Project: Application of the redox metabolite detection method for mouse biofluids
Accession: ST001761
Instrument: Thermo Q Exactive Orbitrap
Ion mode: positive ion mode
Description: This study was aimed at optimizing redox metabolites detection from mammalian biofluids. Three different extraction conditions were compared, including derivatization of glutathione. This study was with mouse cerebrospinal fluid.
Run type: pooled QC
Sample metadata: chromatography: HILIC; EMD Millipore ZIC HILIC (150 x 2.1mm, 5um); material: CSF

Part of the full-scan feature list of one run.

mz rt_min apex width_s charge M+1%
603.819 19.46 9.7e4 41 - -
561.828 19.46 9.5e4 47 - -
128.944 19.46 5.6e4 36 - -
899.726 19.46 3.1e4 12 - -
593.831 19.46 2.2e4 8 - -
163.112 19.46 1.9e4 9 - -
581.837 19.49 9.7e4 29 - -
685.828 19.49 4.8e4 45 - -
769.809 19.49 3.7e4 48 - -
919.736 19.49 3.1e4 39 - -
466.855 19.49 3.1e4 27 - -
128.941 19.49 2.7e4 15 - -
251.070 19.49 2.1e4 24 - -
645.810 19.51 1.0e5 30 - -
484.895 19.51 8.1e4 72 - -
954.683 19.51 5.9e4 53 - -
74.098 19.51 5.2e4 38 - -
859.708 19.51 4.9e4 39 - -
689.772 19.51 4.9e4 35 - -
773.755 19.51 4.9e4 50 - -
139.050 19.51 4.7e4 29 - -
888.738 19.51 4.6e4 50 - -
731.755 19.51 4.4e4 29 - -
901.700 19.51 4.4e4 27 - -
464.143 19.51 3.5e4 60 - -
943.686 19.51 2.6e4 11 - -
332.998 19.51 2.5e4 9 - -
532.383 19.51 2.5e4 6 - -
274.897 19.51 2.1e4 9 - -
765.739 19.51 2.1e4 17 - -
656.801 19.54 1.1e5 41 - -
425.287 19.54 1.0e5 45 1 26
634.819 19.54 9.9e4 38 - -
447.849 19.54 7.9e4 38 - -
802.783 19.54 7.9e4 42 - -
928.757 19.54 7.8e4 53 - -
864.783 19.54 5.8e4 41 - -
897.756 19.54 5.4e4 44 - -
866.723 19.54 5.0e4 42 - -
378.878 19.54 4.3e4 32 - -
425.867 19.54 3.8e4 32 - -
319.903 19.54 3.4e4 36 - -
280.104 19.54 3.2e4 30 - -
444.851 19.54 3.2e4 65 - -
464.856 19.54 3.0e4 44 - -
111.117 19.54 2.9e4 81 - -
297.921 19.54 2.8e4 14 - -
553.312 19.54 2.6e4 15 - -
711.755 19.56 8.9e4 44 - -
833.784 19.56 7.6e4 47 - -
875.774 19.56 7.5e4 41 - -
166.975 19.56 6.6e4 50 - -
886.765 19.56 6.5e4 41 - -
550.837 19.56 6.5e4 48 - -
625.800 19.56 5.4e4 11 - -
542.320 19.56 2.8e4 27 - -
142.967 19.56 2.8e4 17 - -
868.728 19.56 2.6e4 9 - -
528.855 19.56 2.6e4 23 - -
317.191 19.56 2.5e4 48 - -
214.149 19.56 2.4e4 29 - -
136.076 19.56 2.4e4 33 - -
223.096 19.56 2.1e4 15 - -
141.051 19.56 1.9e4 11 - -
751.773 19.59 7.9e4 42 - -
435.854 19.59 7.3e4 23 - -
234.905 19.59 6.7e4 30 - -
696.819 19.59 6.3e4 45 - -
217.104 19.59 6.1e4 59 - -
572.804 19.59 5.2e4 30 - -
274.894 19.59 4.3e4 30 - -
477.845 19.59 4.1e4 42 - -
811.801 19.59 3.9e4 50 - -
128.936 19.59 3.1e4 26 - -
822.793 19.61 1.2e5 44 - -
625.786 19.61 1.1e5 45 - -
128.992 19.61 9.7e4 27 - -
716.828 19.61 7.8e4 47 - -
848.718 19.61 7.4e4 23 - -
709.783 19.61 7.3e4 48 - -
866.756 19.61 6.8e4 38 - -
659.776 19.61 5.0e4 32 - -
817.718 19.61 4.9e4 35 - -
950.736 19.61 3.5e4 51 - -
694.846 19.61 3.3e4 24 - -
606.293 19.61 2.8e4 29 - -
332.005 19.61 2.6e4 81 - -
247.226 19.61 2.6e4 12 - -
923.683 19.61 2.3e4 17 - -
240.142 19.61 1.7e4 15 - -
583.810 19.64 1.2e5 35 - -
870.702 19.64 1.0e5 38 - -
128.914 19.64 9.3e4 35 - -
678.768 19.64 7.8e4 44 - -
128.962 19.64 7.4e4 23 - -
539.846 19.64 6.5e4 42 - -
824.766 19.64 6.2e4 47 - -
837.727 19.64 6.1e4 47 - -
488.838 19.64 5.7e4 47 - -
753.745 19.64 5.4e4 18 - -
